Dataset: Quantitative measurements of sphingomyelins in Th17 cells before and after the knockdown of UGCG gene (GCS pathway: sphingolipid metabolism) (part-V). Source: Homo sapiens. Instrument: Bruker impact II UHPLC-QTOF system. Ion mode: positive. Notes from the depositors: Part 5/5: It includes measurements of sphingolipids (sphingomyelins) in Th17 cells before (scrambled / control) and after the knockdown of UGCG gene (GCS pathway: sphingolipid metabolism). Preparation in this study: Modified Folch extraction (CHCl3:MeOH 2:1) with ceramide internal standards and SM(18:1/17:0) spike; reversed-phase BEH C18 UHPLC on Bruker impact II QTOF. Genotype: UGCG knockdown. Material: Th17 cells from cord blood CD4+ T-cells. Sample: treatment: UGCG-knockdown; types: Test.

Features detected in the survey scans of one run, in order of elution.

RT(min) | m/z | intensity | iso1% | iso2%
3.97 | 433.340 | 9.9e2 | 42 | -
3.97 | 595.441 | 6.9e2 | - | -
3.98 | 747.530 | 3.9e3 | 94 | -
3.98 | 519.040 | 1.6e3 | 99 | -
3.98 | 524.448 | 1.6e3 | - | -
3.98 | 328.318 | 7.9e2 | - | -
3.99 | 504.365 | 1.6e3 | 73 | -
4.00 | 489.689 | 1.3e3 | 83 | -
4.00 | 826.582 | 8.0e2 | 51 | -
4.00 | 830.614 | 7.6e2 | - | -
4.01 | 670.543 | 7.0e2 | 57 | -
4.01 | 725.517 | 4.9e3 | 89 | -
4.01 | 612.500 | 4.2e3 | 37 | -
4.01 | 205.083 | 7.1e2 | - | -
4.02 | 424.112 | 1.5e3 | - | -
4.02 | 430.177 | 1.1e3 | - | -
4.02 | 782.557 | 7.2e2 | 66 | -
4.03 | 382.174 | 2.7e3 | 24 | 47
4.03 | 463.140 | 2.6e3 | 31 | 102
4.03 | 422.114 | 1.8e3 | - | -
4.03 | 497.193 | 1.7e3 | 31 | 80
4.03 | 341.148 | 1.7e3 | - | -
4.03 | 455.330 | 1.5e3 | - | -
4.03 | 301.208 | 1.4e3 | - | -
4.03 | 612.428 | 1.1e3 | 55 | -
4.03 | 317.183 | 8.8e2 | - | -
4.03 | 398.148 | 7.2e2 | - | -
4.03 | 471.202 | 6.9e2 | - | -
4.04 | 279.226 | 1.5e3 | - | -
4.04 | 626.516 | 1.1e3 | - | -
4.04 | 471.304 | 1.1e3 | 43 | 54
4.04 | 475.013 | 9.2e2 | 70 | -
4.04 | 646.476 | 7.0e2 | - | -
4.05 | 455.288 | 8.6e2 | - | -
4.05 | 738.531 | 8.1e2 | 49 | -
4.06 | 439.314 | 1.0e3 | - | -
4.06 | 742.562 | 8.9e2 | 46 | -
4.06 | 306.273 | 8.0e2 | - | -
4.07 | 399.322 | 5.1e3 | 30 | -
4.07 | 337.268 | 3.3e3 | 25 | -
4.07 | 239.235 | 1.3e3 | - | -
4.07 | 439.280 | 8.5e2 | - | -
4.07 | 345.182 | 8.3e2 | - | -
4.07 | 381.274 | 8.2e2 | - | -
4.07 | 401.335 | 7.3e2 | - | -
4.07 | 381.311 | 7.1e2 | - | -
4.07 | 688.497 | 6.8e2 | - | -
4.08 | 522.200 | 4.6e3 | 50 | 30
4.08 | 353.242 | 1.6e3 | - | -
4.08 | 257.245 | 1.6e3 | - | -
4.08 | 429.085 | 1.5e3 | 32 | 34
4.08 | 523.335 | 1.3e3 | - | -
4.08 | 582.490 | 1.1e3 | 39 | -
4.09 | 315.286 | 2.0e3 | - | -
4.09 | 310.307 | 1.5e3 | - | -
4.09 | 698.536 | 1.1e3 | - | -
4.09 | 297.276 | 1.0e3 | - | -
4.09 | 316.290 | 7.1e2 | - | -
4.09 | 854.575 | 7.0e2 | - | -
4.10 | 706.497 | 4.9e3 | 47 | 16
4.10 | 500.295 | 4.6e3 | 36 | 23
4.10 | 307.031 | 1.7e3 | - | -
4.10 | 407.198 | 1.4e3 | - | -
4.10 | 569.188 | 9.0e2 | - | -
4.10 | 519.134 | 8.4e2 | - | -
4.10 | 570.185 | 7.0e2 | - | -
4.11 | 484.321 | 4.3e3 | 38 | 20
4.11 | 507.322 | 2.5e3 | 35 | 44
4.11 | 568.188 | 1.4e3 | - | -
4.11 | 581.410 | 1.1e3 | 57 | -
4.11 | 700.507 | 2.0e3 | 48 | -
4.11 | 397.326 | 1.8e3 | 34 | -
4.11 | 576.494 | 9.3e2 | - | -
4.12 | 436.338 | 4.6e3 | 33 | 13
4.12 | 386.269 | 4.5e3 | 27 | -
4.12 | 449.334 | 4.2e3 | - | -
4.12 | 691.413 | 1.6e3 | 56 | -
4.12 | 299.291 | 1.1e3 | - | -
4.12 | 521.189 | 1.0e3 | - | -
4.12 | 520.433 | 8.6e2 | - | -
4.12 | 511.255 | 7.6e2 | - | -
4.13 | 464.370 | 5.0e3 | 36 | 11
4.13 | 480.422 | 4.4e3 | 39 | -
4.13 | 431.272 | 1.3e3 | - | -
4.13 | 1103.609 | 7.3e2 | 58 | -
4.14 | 392.370 | 1.3e3 | - | -
4.14 | 654.511 | 8.6e2 | 60 | -
4.15 | 538.464 | 1.3e3 | 36 | -
4.16 | 336.323 | 4.4e3 | 29 | -
4.16 | 358.304 | 1.2e3 | - | -
4.17 | 398.244 | 1.8e3 | 34 | 49
4.17 | 374.279 | 1.6e3 | - | -
4.17 | 824.562 | 1.0e3 | 61 | -
4.17 | 391.171 | 7.6e2 | - | -
4.17 | 846.575 | 7.2e2 | 93 | -
4.17 | 783.569 | 3.2e3 | 65 | 19
4.17 | 559.396 | 1.1e3 | 36 | -
4.17 | 684.557 | 7.8e2 | 63 | -
4.18 | 436.396 | 3.1e3 | 29 | -
4.18 | 419.369 | 1.9e3 | 26 | -
